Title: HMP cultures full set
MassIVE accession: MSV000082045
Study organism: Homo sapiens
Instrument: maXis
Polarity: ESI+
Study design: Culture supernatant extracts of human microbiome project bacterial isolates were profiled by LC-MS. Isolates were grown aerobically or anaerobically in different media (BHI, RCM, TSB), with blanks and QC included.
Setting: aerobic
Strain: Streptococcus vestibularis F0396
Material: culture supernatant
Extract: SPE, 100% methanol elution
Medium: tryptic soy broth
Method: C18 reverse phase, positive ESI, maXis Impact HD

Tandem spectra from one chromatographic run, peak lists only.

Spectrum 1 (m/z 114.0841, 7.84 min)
(114.0810 100); (96.0735 24)

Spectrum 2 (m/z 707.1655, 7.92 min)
(707.1637 100); (593.5493 10); (594.5528 9); (301.0578 5); (357.0681 5); (286.0034 4); (299.0672 4); (373.0972 4); (225.0447 4); (284.9990 4); (97.0900 3); (595.5737 3); (310.1723 3); (429.0786 3)

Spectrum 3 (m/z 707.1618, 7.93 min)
(707.1638 100); (371.0942 6); (594.5571 4); (593.5422 4); (373.0955 3); (225.0417 3); (301.0578 3); (297.0772 3); (223.0569 3); (300.0610 3); (447.1176 3); (357.0628 3); (299.0616 2); (431.0827 2)

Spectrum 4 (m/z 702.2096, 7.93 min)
(299.0619 100); (371.0985 78); (355.0713 59); (225.0381 58); (359.0266 42); (429.0817 39); (223.0597 36); (285.0059 36); (445.1150 34); (297.0802 32); (593.5481 30); (149.0444 28); (267.0024 26); (372.0962 23)

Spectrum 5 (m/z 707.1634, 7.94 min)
(707.1622 100); (594.5486 8); (223.0632 7); (593.5450 7); (226.0427 6); (373.0996 6); (374.0877 4); (371.0961 3); (447.1147 3); (357.0629 3); (299.0642 3); (429.0923 3); (297.0856 3); (301.0664 3)

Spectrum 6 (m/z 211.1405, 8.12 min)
(211.1387 100); (98.0586 17); (86.0859 15); (82.9346 13); (160.0336 8); (110.0521 7); (123.0975 7); (154.0687 7); (114.0813 7); (151.1241 7); (151.0665 6); (183.1531 6); (185.1639 6); (139.0331 6)

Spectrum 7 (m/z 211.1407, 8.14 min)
(211.1421 100); (183.1441 21); (86.0860 14); (165.0688 7); (154.1614 5); (142.1188 5); (154.0755 5); (184.1488 5)

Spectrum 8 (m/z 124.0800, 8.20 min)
(124.0807 100); (106.0645 13); (84.0310 7); (83.0550 5)

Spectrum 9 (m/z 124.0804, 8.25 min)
(124.0808 100); (83.0540 16); (106.0673 10); (115.9610 6); (101.9410 3)

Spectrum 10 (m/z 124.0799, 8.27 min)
(124.0807 100); (106.0644 14); (83.0550 7); (82.9479 4)

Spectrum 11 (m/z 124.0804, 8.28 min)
(124.0801 100); (106.0644 13); (78.0192 7); (79.0276 5)

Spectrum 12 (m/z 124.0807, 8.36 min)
(124.0804 100); (106.0658 16)

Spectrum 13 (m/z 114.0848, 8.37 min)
(114.0838 100); (79.0464 23); (110.5082 20); (96.0743 12)

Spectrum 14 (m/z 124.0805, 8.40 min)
(124.0803 100); (106.0673 13); (96.0340 4)

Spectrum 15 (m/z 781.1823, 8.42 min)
(781.1833 100); (371.1031 8); (357.0677 7); (299.0630 6); (446.1202 5); (356.0647 5); (372.0962 5); (300.0639 5); (301.0573 5); (355.0667 4); (149.0399 4); (373.0971 4); (447.1143 4); (225.0411 4)

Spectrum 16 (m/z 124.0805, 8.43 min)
(124.0792 100); (83.0529 5); (106.0706 4)

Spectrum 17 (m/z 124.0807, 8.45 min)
(124.0803 100); (83.0523 6); (106.0640 6)

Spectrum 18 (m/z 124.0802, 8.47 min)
(124.0802 100); (83.0535 16); (108.0664 8); (105.0639 6)

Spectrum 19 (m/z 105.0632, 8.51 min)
(105.0615 100); (79.0459 12); (94.9328 7)

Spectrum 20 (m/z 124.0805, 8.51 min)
(124.0800 100); (106.0649 9); (83.0551 7)

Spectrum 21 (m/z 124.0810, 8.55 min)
(124.0805 100); (84.0370 6); (106.0639 6); (107.0567 4)

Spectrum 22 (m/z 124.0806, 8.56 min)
(124.0805 100); (106.0661 11); (107.0524 4)

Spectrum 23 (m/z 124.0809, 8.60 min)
(124.0802 100); (105.0681 10); (107.0530 6); (83.0531 5)

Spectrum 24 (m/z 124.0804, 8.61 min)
(124.0810 100); (106.0665 10); (80.0424 7); (82.0578 6); (108.0389 5); (105.0606 3)

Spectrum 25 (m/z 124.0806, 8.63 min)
(124.0804 100); (106.0660 11); (108.0386 4); (84.0347 3)

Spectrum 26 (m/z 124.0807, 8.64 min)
(124.0812 100); (106.0638 6); (105.0619 4); (84.0347 3)

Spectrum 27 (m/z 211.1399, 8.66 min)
(211.1408 100); (86.0875 18); (114.0828 5); (146.0954 5); (127.0770 5); (170.1870 4); (110.0562 4); (137.0988 4); (192.0039 4)

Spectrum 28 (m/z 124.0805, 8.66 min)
(124.0804 100); (106.0668 14); (83.0530 10)

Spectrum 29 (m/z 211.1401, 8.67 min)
(211.1417 100); (86.0901 12); (150.0614 10); (193.1443 9); (155.0621 8); (154.0677 8); (128.0807 8); (173.0743 7); (168.1340 6); (152.0645 5); (183.1440 5); (98.0487 4); (133.0952 4); (140.1369 4)

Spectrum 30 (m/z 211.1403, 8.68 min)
(211.1410 100); (86.0880 26); (137.0962 18); (155.1520 17); (114.0855 7); (139.1303 7); (183.0507 7); (98.0532 5); (155.0655 5)
